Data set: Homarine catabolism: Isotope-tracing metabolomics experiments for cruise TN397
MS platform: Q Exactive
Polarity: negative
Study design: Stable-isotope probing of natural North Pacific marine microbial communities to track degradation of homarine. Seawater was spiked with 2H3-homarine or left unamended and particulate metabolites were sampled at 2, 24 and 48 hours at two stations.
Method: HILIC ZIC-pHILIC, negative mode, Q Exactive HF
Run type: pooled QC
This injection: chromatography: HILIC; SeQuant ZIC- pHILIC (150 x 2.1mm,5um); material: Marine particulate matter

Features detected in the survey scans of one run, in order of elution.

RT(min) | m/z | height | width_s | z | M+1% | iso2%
10.66 | 438.4849 | 5.1e4 | 25 | - | - | -
10.66 | 551.3280 | 3.9e4 | 7 | - | - | -
10.67 | 144.9690 | 3.7e5 | 52 | - | - | -
10.67 | 125.9453 | 2.8e5 | 55 | - | - | -
10.69 | 123.9483 | 2.9e5 | 51 | - | - | -
10.69 | 458.9958 | 5.7e4 | 23 | - | - | -
10.69 | 514.9947 | 4.4e4 | 30 | - | - | -
10.69 | 568.9961 | 4.1e4 | 8 | - | - | -
10.71 | 174.0765 | 2.9e5 | 9 | - | - | -
10.72 | 305.0882 | 7.4e4 | 17 | - | - | -
10.74 | 96.9184 | 6.7e4 | 11 | - | - | -
10.74 | 157.0104 | 6.0e4 | 23 | - | - | -
10.75 | 114.9193 | 4.4e4 | 9 | - | - | -
10.77 | 184.0068 | 2.5e5 | 112 | - | - | -
10.79 | 118.0499 | 2.2e5 | 11 | - | - | -
10.79 | 112.9221 | 1.7e5 | 14 | - | - | -
10.79 | 144.8688 | 1.2e5 | 54 | - | - | -
10.79 | 146.8659 | 1.1e5 | 57 | - | - | -
10.79 | 128.8996 | 8.9e4 | 7 | - | - | -
10.79 | 111.9258 | 3.8e4 | 15 | - | - | -
10.80 | 94.9239 | 3.9e5 | 9 | - | - | -
10.80 | 110.9250 | 2.2e5 | 32 | - | - | -
10.80 | 100.9700 | 7.4e4 | 9 | - | - | -
10.80 | 148.8629 | 4.9e4 | 13 | - | - | -
10.82 | 126.9025 | 1.1e5 | 11 | - | - | -
10.82 | 189.0875 | 9.4e4 | 7 | - | - | -
10.82 | 134.8826 | 9.0e4 | 7 | - | - | -
10.82 | 120.0193 | 4.7e4 | 8 | - | - | -
10.82 | 200.0937 | 3.8e4 | 12 | - | - | -
10.83 | 79.9562 | 1.2e5 | 10 | - | - | -
10.83 | 136.8908 | 6.9e4 | 9 | - | - | -
10.83 | 108.9364 | 6.4e4 | 13 | - | - | -
10.83 | 332.9164 | 5.8e4 | 4 | - | - | -
10.83 | 191.0192 | 5.3e4 | 11 | - | - | -
10.83 | 169.0975 | 5.2e4 | 7 | - | - | -
10.83 | 314.9059 | 4.6e4 | 4 | - | - | -
10.85 | 130.9563 | 4.6e5 | 5 | - | - | -
10.85 | 155.9102 | 3.2e5 | 5 | - | - | -
10.85 | 245.0433 | 2.6e5 | 6 | - | - | -
10.85 | 157.9074 | 2.2e5 | 5 | - | - | -
10.85 | 217.9298 | 1.6e5 | 4 | - | - | -
10.85 | 286.9122 | 1.6e5 | 20 | - | - | -
10.85 | 132.9534 | 1.5e5 | 6 | - | - | -
10.85 | 92.9588 | 1.4e5 | 12 | - | - | -
10.85 | 181.9655 | 1.4e5 | 5 | - | - | -
10.85 | 219.9269 | 1.2e5 | 4 | - | - | -
10.85 | 159.9047 | 8.6e4 | 4 | - | - | -
10.85 | 330.0612 | 8.1e4 | 19 | - | - | -
10.85 | 199.0044 | 6.2e4 | 9 | - | - | -
10.85 | 94.9559 | 6.0e4 | 13 | - | - | -
10.85 | 125.0057 | 3.9e4 | 5 | - | - | -
10.86 | 134.8937 | 2.5e5 | 8 | - | - | -
10.86 | 253.0930 | 2.3e5 | 7 | - | - | -
10.86 | 219.0453 | 2.0e5 | 6 | - | - | -
10.86 | 209.9338 | 1.6e5 | 11 | - | - | -
10.86 | 92.0493 | 1.1e5 | 5 | - | - | -
10.86 | 237.1243 | 1.1e5 | 103 | - | - | -
10.86 | 61.0273 | 9.6e4 | 19 | - | - | -
10.86 | 132.8669 | 8.5e4 | 9 | - | - | -
10.86 | 211.9310 | 6.3e4 | 7 | - | - | -
10.86 | 212.9283 | 5.7e4 | 5 | - | - | -
10.88 | 115.0389 | 1.2e5 | 17 | - | - | -
10.88 | 247.0405 | 9.4e4 | 6 | - | - | -
10.88 | 169.8333 | 7.0e4 | 17 | - | - | -
10.88 | 167.8360 | 6.7e4 | 12 | - | - | -
10.88 | 204.0509 | 4.4e4 | 7 | - | - | -
10.89 | 181.0711 | 1.5e5 | 10 | - | - | -
10.89 | 129.0296 | 4.5e4 | 10 | - | - | -
10.89 | 61.0365 | 4.4e4 | 9 | - | - | -
10.89 | 94.0036 | 4.1e4 | 16 | - | - | -
10.89 | 271.0043 | 3.8e4 | 5 | - | - | -
10.91 | 98.0236 | 1.2e5 | 13 | - | - | -
10.91 | 61.0430 | 5.3e4 | 8 | - | - | -
10.91 | 73.0157 | 4.5e4 | 8 | - | - | -
10.91 | 170.8326 | 3.9e4 | 7 | - | - | -
10.92 | 148.0507 | 2.5e5 | 10 | - | - | -
10.92 | 76.9868 | 7.8e4 | 10 | - | - | -
10.92 | 98.0348 | 6.6e4 | 26 | - | - | -
10.92 | 201.0773 | 6.2e4 | 12 | - | - | -
10.92 | 191.0934 | 6.0e4 | 7 | - | - | -
10.92 | 210.0785 | 5.5e4 | 10 | - | - | -
10.92 | 160.0620 | 5.5e4 | 18 | - | - | -
10.92 | 185.0457 | 5.0e4 | 10 | - | - | -
10.92 | 228.0697 | 3.9e4 | 20 | - | - | -
10.92 | 225.0890 | 3.9e4 | 8 | - | - | -
10.94 | 91.0389 | 5.2e4 | 23 | - | - | -
10.96 | 74.9607 | 6.3e4 | 22 | - | - | -
10.97 | 80.0106 | 6.5e4 | 50 | - | - | -
10.99 | 61.0174 | 4.4e5 | 27 | - | - | -
10.99 | 107.0370 | 4.6e4 | 21 | - | - | -
10.99 | 155.9462 | 3.7e4 | 5 | - | - | -
11.00 | 122.0349 | 2.5e5 | 15 | - | - | -
11.00 | 66.0085 | 2.2e5 | 5 | - | - | -
11.00 | 321.0497 | 1.3e5 | 13 | - | - | -
11.00 | 104.0243 | 7.4e4 | 28 | - | - | -
11.00 | 94.0400 | 6.5e4 | 10 | - | - | -
11.00 | 162.0777 | 6.2e4 | 44 | - | - | -
11.00 | 101.0345 | 6.1e4 | 47 | - | - | -
11.00 | 216.0888 | 5.9e4 | 48 | - | - | -
11.00 | 108.0386 | 5.5e4 | 16 | - | - | -
11.00 | 183.0671 | 5.4e4 | 7 | - | - | -
11.00 | 169.0975 | 5.4e4 | 25 | - | - | -
11.00 | 148.9610 | 5.2e4 | 16 | - | - | -
11.00 | 99.0076 | 4.6e4 | 22 | - | - | -
11.00 | 214.0791 | 4.4e4 | 18 | - | - | -
11.00 | 158.0716 | 4.3e4 | 10 | - | - | -
11.00 | 165.0775 | 3.8e4 | 12 | - | - | -
11.02 | 91.0209 | 2.1e5 | 13 | - | - | -
11.02 | 154.0614 | 1.7e5 | 11 | - | - | -
11.02 | 232.9245 | 1.2e5 | 14 | - | - | -
11.02 | 67.0289 | 1.1e5 | 25 | - | - | -
11.02 | 135.9700 | 5.7e4 | 48 | - | - | -
11.02 | 138.0301 | 5.5e4 | 34 | - | - | -
11.02 | 248.7666 | 4.6e4 | 7 | - | - | -
11.02 | 143.0704 | 4.5e4 | 9 | - | - | -
11.02 | 94.9307 | 4.4e4 | 7 | - | - | -
11.02 | 151.0392 | 4.1e4 | 9 | - | - | -
11.03 | 132.9833 | 5.1e4 | 18 | - | - | -
11.03 | 205.0718 | 4.3e4 | 16 | - | - | -
11.05 | 61.0012 | 3.2e5 | 7 | - | - | -
11.05 | 172.0622 | 8.1e4 | 52 | - | - | -
11.06 | 61.0043 | 7.4e4 | 14 | - | - | -
11.06 | 167.0569 | 5.9e4 | 21 | - | - | -
11.06 | 211.9123 | 3.9e4 | 13 | - | - | -
11.08 | 165.0398 | 1.4e5 | 15 | - | - | -
11.08 | 156.9425 | 4.8e4 | 15 | - | - | -
11.08 | 239.1062 | 4.4e4 | 21 | - | - | -
11.08 | 137.0459 | 4.3e4 | 9 | - | - | -
11.10 | 154.9465 | 3.1e5 | 18 | - | - | -
11.10 | 95.9750 | 3.0e5 | 15 | - | - | -
11.10 | 145.0134 | 6.4e4 | 11 | - | - | -
11.10 | 144.9746 | 4.7e4 | 22 | - | - | -
11.10 | 112.0140 | 3.8e4 | 18 | - | - | -
11.14 | 99.0188 | 1.9e5 | 26 | - | - | -
11.14 | 84.0079 | 1.9e5 | 36 | - | - | -
11.14 | 157.0113 | 6.2e4 | 24 | - | - | -
11.14 | 112.0393 | 4.5e4 | 10 | - | - | -
11.14 | 160.0619 | 3.8e4 | 4 | - | - | -
11.16 | 280.1041 | 2.1e5 | 8 | - | - | -
11.16 | 185.0451 | 3.8e4 | 8 | - | - | -
11.17 | 100.0029 | 5.5e4 | 43 | - | - | -
11.17 | 215.0096 | 4.6e4 | 9 | - | - | -
11.19 | 61.0359 | 1.0e5 | 35 | - | - | -
11.19 | 143.0343 | 4.9e4 | 12 | - | - | -
11.19 | 226.9129 | 3.7e4 | 14 | - | - | -
11.21 | 85.0283 | 2.9e5 | 16 | - | - | -
11.21 | 312.1304 | 2.4e5 | 10 | - | - | -
11.21 | 289.0544 | 1.1e5 | 11 | - | - | -
11.21 | 178.0364 | 1.1e5 | 13 | - | - | -
11.21 | 237.0615 | 9.0e4 | 12 | - | - | -
11.21 | 147.0292 | 7.7e4 | 15 | - | - | -
11.21 | 286.1065 | 6.1e4 | 11 | - | - | -
11.21 | 170.9962 | 5.5e4 | 23 | - | - | -
11.22 | 72.9919 | 1.1e5 | 16 | - | - | -
11.22 | 289.0418 | 8.7e4 | 8 | - | - | -
11.22 | 61.0265 | 7.5e4 | 32 | - | - | -
11.24 | 190.0728 | 7.8e4 | 46 | - | - | -
11.24 | 193.0136 | 6.9e4 | 5 | - | - | -
11.24 | 130.0218 | 6.5e4 | 9 | - | - | -
11.24 | 113.0598 | 4.4e4 | 12 | - | - | -
11.25 | 535.1521 | 3.0e5 | 8 | 1 | 25 | -
11.25 | 331.1148 | 2.3e5 | 10 | - | - | -
11.25 | 441.0377 | 1.7e5 | 11 | - | - | -
11.25 | 191.0559 | 9.5e4 | 20 | - | - | -
11.25 | 199.1700 | 4.6e4 | 19 | - | - | -
11.27 | 90.0086 | 1.7e5 | 6 | - | - | -
11.27 | 225.0889 | 4.1e4 | 7 | - | - | -
11.28 | 122.0349 | 2.0e5 | 8 | - | - | -
11.28 | 91.0389 | 6.5e4 | 25 | - | - | -
11.28 | 156.0559 | 4.4e4 | 34 | - | - | -
11.30 | 145.0688 | 9.4e4 | 7 | - | - | -
11.30 | 120.0193 | 6.0e4 | 22 | - | - | -
11.30 | 200.0938 | 5.4e4 | 14 | - | - | -
11.30 | 117.0447 | 3.9e4 | 10 | - | - | -
11.30 | 93.0195 | 3.9e4 | 7 | - | - | -
11.31 | 195.0505 | 3.2e5 | 15 | - | - | -
11.31 | 173.0449 | 2.7e5 | 10 | - | - | -
11.31 | 115.0292 | 4.3e4 | 7 | - | - | -
11.31 | 112.0142 | 4.0e4 | 14 | - | - | -
11.33 | 88.0393 | 4.0e5 | 9 | - | - | -
11.33 | 127.0503 | 1.7e5 | 11 | - | - | -
11.33 | 167.0430 | 6.0e4 | 10 | - | - | -
11.34 | 76.9868 | 1.3e5 | 14 | - | - | -
11.34 | 319.0274 | 6.2e4 | 9 | - | - | -
11.36 | 131.0453 | 3.7e5 | 10 | - | - | -
11.36 | 113.0346 | 1.3e5 | 15 | - | - | -
11.36 | 104.0243 | 6.5e4 | 14 | - | - | -
11.36 | 123.0190 | 6.2e4 | 21 | - | - | -
11.36 | 146.0544 | 5.1e4 | 8 | - | - | -
11.38 | 241.0119 | 7.4e4 | 7 | - | - | -
11.38 | 171.1383 | 5.7e4 | 66 | - | - | -
11.38 | 112.0394 | 4.1e4 | 8 | - | - | -
11.39 | 129.0547 | 8.9e4 | 18 | - | - | -
11.39 | 143.0342 | 4.0e4 | 17 | - | - | -
11.41 | 115.0390 | 2.5e5 | 17 | - | - | -
11.41 | 124.0506 | 2.3e5 | 40 | - | - | -
11.41 | 219.0508 | 1.2e5 | 7 | - | - | -
11.41 | 61.0269 | 9.9e4 | 18 | - | - | -
11.41 | 118.0499 | 6.4e4 | 8 | - | - | -
11.41 | 202.0730 | 6.0e4 | 43 | - | - | -
11.41 | 178.0615 | 4.0e4 | 6 | - | - | -
11.42 | 61.0013 | 1.9e5 | 5 | - | - | -
11.42 | 138.0313 | 7.6e4 | 6 | - | - | -
11.42 | 98.0348 | 4.9e4 | 19 | - | - | -
11.42 | 108.9364 | 4.5e4 | 11 | - | - | -
11.44 | 61.0174 | 4.6e5 | 14 | - | - | -
11.44 | 243.0986 | 1.8e5 | 10 | - | - | -
11.44 | 215.0326 | 7.0e4 | 36 | - | - | -
11.44 | 163.0427 | 4.3e4 | 7 | - | - | -
11.44 | 137.0458 | 3.7e4 | 14 | - | - | -
11.45 | 185.0825 | 6.3e4 | 22 | - | - | -
11.45 | 99.0440 | 4.4e4 | 21 | - | - | -
11.48 | 122.0349 | 2.1e5 | 22 | - | - | -
11.48 | 129.0296 | 7.4e4 | 13 | - | - | -
11.48 | 158.0464 | 4.4e4 | 15 | - | - | -
11.48 | 112.0393 | 4.4e4 | 17 | - | - | -
11.48 | 93.0447 | 3.8e4 | 10 | - | - | -
11.50 | 161.0449 | 1.8e5 | 16 | - | - | -
11.50 | 138.0664 | 1.5e5 | 12 | - | - | -
11.50 | 107.0369 | 5.4e4 | 30 | - | - | -
11.50 | 132.9834 | 5.0e4 | 14 | - | - | -
11.50 | 140.9647 | 4.6e4 | 19 | - | - | -
11.50 | 84.0272 | 4.3e4 | 22 | - | - | -
11.50 | 158.0716 | 3.9e4 | 8 | - | - | -
11.50 | 116.0342 | 3.8e4 | 16 | - | - | -
11.51 | 205.0719 | 5.3e4 | 17 | - | - | -
11.53 | 146.0351 | 6.4e4 | 47 | - | - | -
11.53 | 164.0822 | 4.5e4 | 23 | - | - | -
11.56 | 71.0127 | 3.4e5 | 12 | - | - | -
11.56 | 78.9579 | 5.6e4 | 8 | - | - | -
11.57 | 292.0724 | 8.0e4 | 11 | - | - | -
11.57 | 167.0227 | 3.9e4 | 5 | - | - | -
11.59 | 197.0216 | 1.2e5 | 11 | - | - | -
11.59 | 164.0709 | 8.8e4 | 13 | - | - | -
11.59 | 155.9462 | 7.8e4 | 19 | - | - | -
11.59 | 151.0505 | 4.4e4 | 10 | - | - | -
11.61 | 278.0006 | 1.0e5 | 6 | - | - | -
11.61 | 169.0974 | 4.8e4 | 10 | - | - | -
11.62 | 171.0057 | 4.2e5 | 12 | - | - | -
11.62 | 174.9541 | 2.0e5 | 15 | - | - | -
11.62 | 256.0955 | 1.2e5 | 9 | - | - | -
11.62 | 88.0029 | 1.2e5 | 68 | - | - | -
11.62 | 235.9535 | 9.9e4 | 20 | - | - | -
11.62 | 170.9963 | 7.7e4 | 24 | - | - | -
11.64 | 188.0559 | 2.7e5 | 14 | - | - | -
11.64 | 147.0291 | 2.3e5 | 11 | - | - | -
11.64 | 286.9123 | 1.9e5 | 9 | - | - | -
11.64 | 346.0561 | 1.4e5 | 29 | - | - | -
11.64 | 113.0233 | 5.6e4 | 37 | - | - | -
11.65 | 310.9024 | 1.7e5 | 7 | - | - | -
11.65 | 134.9596 | 1.4e5 | 19 | - | - | -
11.65 | 257.9392 | 7.6e4 | 7 | - | - | -
11.65 | 292.8919 | 6.9e4 | 10 | - | - | -
11.65 | 156.9430 | 5.3e4 | 26 | - | - | -
11.65 | 203.0558 | 4.9e4 | 21 | - | - | -
11.65 | 112.0142 | 4.6e4 | 7 | - | - | -
11.65 | 226.9105 | 4.5e4 | 44 | - | - | -
11.67 | 232.9245 | 3.1e5 | 8 | - | - | -
11.67 | 173.9569 | 2.7e5 | 13 | 1 | 19 | -
11.67 | 130.9563 | 1.2e5 | 12 | - | - | -
11.67 | 77.9684 | 1.0e5 | 20 | - | - | -
11.67 | 233.9240 | 5.1e4 | 9 | - | - | -
11.67 | 150.0301 | 4.0e4 | 6 | - | - | -
11.69 | 209.9339 | 1.3e5 | 11 | - | - | -
11.69 | 397.9886 | 1.1e5 | 14 | - | - | -
11.69 | 160.0621 | 5.7e4 | 8 | - | - | -
11.70 | 61.0270 | 1.0e5 | 19 | - | - | -
11.70 | 288.9092 | 9.5e4 | 10 | - | - | -
11.72 | 96.9837 | 2.2e5 | 20 | - | - | -
11.72 | 78.9657 | 9.3e4 | 17 | - | - | -
11.72 | 211.9309 | 7.1e4 | 9 | - | - | -
11.72 | 94.9626 | 5.8e4 | 11 | - | - | -
11.72 | 132.9534 | 4.1e4 | 6 | - | - | -
11.73 | 194.9054 | 1.4e5 | 18 | - | - | -
11.73 | 94.9306 | 1.3e5 | 6 | - | - | -
11.73 | 95.0276 | 1.1e5 | 7 | - | - | -
11.75 | 320.0112 | 3.9e5 | 16 | 1 | 12 | -
11.75 | 61.0021 | 2.1e5 | 17 | - | - | -
11.75 | 202.0730 | 1.1e5 | 4 | - | - | -
11.75 | 73.0157 | 8.1e4 | 10 | - | - | -
11.75 | 145.9520 | 5.3e4 | 10 | - | - | -
11.75 | 211.9117 | 5.0e4 | 14 | - | - | -
11.75 | 167.0568 | 5.0e4 | 11 | - | - | -
11.76 | 185.0825 | 7.7e4 | 13 | - | - | -
11.76 | 72.0079 | 7.5e4 | 42 | - | - | -
11.76 | 139.0504 | 6.9e4 | 15 | - | - | -
11.76 | 174.0665 | 6.8e4 | 11 | - | - | -
11.76 | 216.0889 | 5.5e4 | 6 | - | - | -
11.78 | 315.0813 | 1.2e5 | 16 | - | - | -
11.78 | 147.0512 | 8.2e4 | 15 | - | - | -
11.78 | 61.0430 | 5.7e4 | 16 | - | - | -
11.79 | 211.0374 | 2.9e5 | 11 | - | - | -
11.79 | 181.0136 | 1.5e5 | 15 | - | - | -
11.79 | 144.0558 | 1.4e5 | 8 | - | - | -
11.79 | 135.0554 | 9.2e4 | 14 | - | - | -
11.79 | 191.0934 | 5.5e4 | 5 | - | - | -
11.79 | 94.0036 | 5.0e4 | 7 | - | - | -
11.79 | 210.0782 | 4.9e4 | 13 | - | - | -
11.79 | 204.0887 | 4.9e4 | 6 | - | - | -
11.81 | 131.0354 | 4.1e5 | 8 | - | - | -
11.81 | 157.0512 | 3.5e5 | 8 | - | - | -
11.81 | 133.0510 | 3.2e5 | 8 | - | - | -
11.81 | 118.0400 | 3.1e5 | 9 | - | - | -
11.81 | 123.0553 | 2.7e5 | 65 | - | - | -
11.81 | 171.0669 | 2.7e5 | 16 | - | - | -
11.81 | 90.0086 | 2.6e5 | 4 | - | - | -
11.81 | 162.0665 | 1.7e5 | 7 | - | - | -
11.81 | 177.0776 | 1.6e5 | 8 | - | - | -
11.81 | 189.0777 | 1.6e5 | 13 | - | - | -
11.81 | 149.0460 | 1.4e5 | 12 | - | - | -
11.81 | 198.0781 | 1.3e5 | 8 | - | - | -
11.81 | 173.0826 | 1.0e5 | 16 | - | - | -
11.81 | 190.0729 | 1.0e5 | 18 | - | - | -
11.81 | 187.0620 | 9.5e4 | 7 | - | - | -
11.81 | 119.0604 | 8.5e4 | 14 | - | - | -
11.81 | 165.0774 | 8.1e4 | 39 | - | - | -
11.81 | 135.0667 | 7.6e4 | 30 | - | - | -
11.81 | 174.0778 | 5.8e4 | 10 | - | - | -
11.81 | 158.0463 | 5.6e4 | 27 | - | - | -
11.81 | 94.9964 | 4.9e4 | 16 | - | - | -
11.82 | 186.0253 | 2.0e5 | 15 | - | - | -
11.82 | 315.0690 | 1.4e5 | 10 | - | - | -
11.82 | 194.9965 | 1.3e5 | 18 | - | - | -
11.82 | 127.0503 | 5.7e4 | 24 | - | - | -
11.82 | 95.0603 | 4.6e4 | 7 | - | - | -
11.84 | 202.0030 | 9.7e4 | 16 | - | - | -
11.84 | 213.0735 | 6.8e4 | 10 | - | - | -
11.85 | 168.0270 | 1.9e5 | 22 | - | - | -
11.87 | 63.9994 | 9.8e4 | 131 | - | - | -
11.87 | 214.0804 | 8.2e4 | 26 | - | - | -
11.87 | 319.0598 | 7.3e4 | 8 | - | - | -
11.87 | 98.9729 | 6.7e4 | 45 | - | - | -
11.88 | 147.0422 | 7.4e4 | 16 | - | - | -
11.88 | 84.0272 | 5.6e4 | 25 | - | - | -
11.90 | 100.0393 | 9.0e4 | 117 | - | - | -
11.90 | 107.0369 | 5.5e4 | 10 | - | - | -
11.91 | 97.0396 | 2.5e5 | 27 | - | - | -
11.91 | 76.9868 | 2.0e5 | 7 | - | - | -
11.91 | 61.0271 | 1.0e5 | 23 | - | - | -
11.91 | 98.0348 | 6.4e4 | 36 | - | - | -
11.91 | 216.0890 | 5.4e4 | 5 | - | - | -
11.91 | 134.8937 | 5.3e4 | 9 | - | - | -
11.94 | 228.0697 | 5.3e4 | 16 | - | - | -
11.94 | 143.0345 | 4.2e4 | 17 | - | - | -
11.96 | 272.0544 | 6.9e4 | 19 | - | - | -
11.98 | 135.9700 | 5.0e4 | 19 | - | - | -
12.01 | 217.0827 | 9.4e4 | 22 | - | - | -
12.02 | 122.0349 | 2.9e5 | 5 | - | - | -
12.02 | 84.0079 | 1.9e5 | 59 | - | - | -
12.02 | 115.0291 | 5.3e4 | 6 | - | - | -
12.02 | 151.0616 | 4.9e4 | 23 | - | - | -
12.04 | 116.0244 | 1.3e5 | 6 | - | - | -
12.04 | 339.0367 | 5.2e4 | 8 | - | - | -
12.04 | 201.0778 | 4.9e4 | 18 | - | - | -
12.04 | 339.0246 | 4.7e4 | 6 | - | - | -
12.07 | 286.9122 | 1.1e5 | 9 | - | - | -
12.08 | 225.0891 | 5.5e4 | 7 | - | - | -
12.11 | 61.0270 | 9.8e4 | 15 | - | - | -
12.11 | 167.0569 | 3.9e4 | 18 | - | - | -
12.13 | 310.9023 | 6.4e4 | 31 | - | - | -
12.13 | 112.0394 | 5.5e4 | 30 | - | - | -
12.13 | 94.0400 | 5.0e4 | 8 | - | - | -
12.13 | 113.0233 | 4.8e4 | 22 | - | - | -
12.14 | 210.0591 | 1.7e5 | 22 | - | - | -
12.14 | 377.0861 | 1.1e5 | 10 | - | - | -
12.14 | 68.0242 | 6.8e4 | 11 | - | - | -
12.16 | 160.0608 | 2.8e5 | 12 | - | - | -
12.16 | 173.9568 | 1.9e5 | 42 | 1 | 19 | -
12.16 | 209.9338 | 5.9e4 | 34 | - | - | -
12.16 | 93.0195 | 5.8e4 | 14 | - | - | -
12.16 | 80.0106 | 4.9e4 | 16 | - | - | -
12.17 | 131.0352 | 3.3e5 | 15 | - | - | -
12.17 | 144.0558 | 1.4e5 | 23 | - | - | -
12.17 | 141.0006 | 9.4e4 | 24 | - | - | -
12.17 | 61.0042 | 6.3e4 | 4 | - | - | -
12.17 | 112.0142 | 6.0e4 | 30 | - | - | -
12.17 | 110.0237 | 5.6e4 | 21 | - | - | -
12.17 | 183.0670 | 5.5e4 | 21 | - | - | -
12.17 | 215.0095 | 5.2e4 | 17 | - | - | -
12.17 | 142.0401 | 5.0e4 | 12 | - | - | -
12.17 | 216.0889 | 4.9e4 | 16 | - | - | -
12.17 | 200.0938 | 4.7e4 | 26 | - | - | -
12.17 | 178.0616 | 3.8e4 | 13 | - | - | -
12.19 | 131.0816 | 1.3e5 | 11 | - | - | -
12.19 | 174.0877 | 1.0e5 | 10 | - | - | -
12.21 | 112.9982 | 2.0e5 | 35 | - | - | -
12.21 | 288.9090 | 5.7e4 | 30 | - | - | -
12.21 | 187.0243 | 4.8e4 | 7 | - | - | -
12.22 | 119.0604 | 7.1e4 | 18 | - | - | -
12.22 | 155.9461 | 6.7e4 | 36 | - | - | -
12.22 | 148.0620 | 4.5e4 | 9 | - | - | -
12.22 | 85.0395 | 4.4e4 | 12 | - | - | -
12.22 | 93.0002 | 4.1e4 | 16 | - | - | -
12.24 | 114.0186 | 1.4e5 | 94 | - | - | -
12.24 | 61.9981 | 1.1e5 | 58 | - | - | -
12.24 | 129.0296 | 6.9e4 | 39 | - | - | -
12.24 | 191.0565 | 5.0e4 | 17 | - | - | -
12.25 | 148.0508 | 3.9e5 | 20 | - | - | -
12.25 | 163.0618 | 3.3e5 | 21 | - | - | -
12.25 | 122.0349 | 3.2e5 | 5 | - | - | -
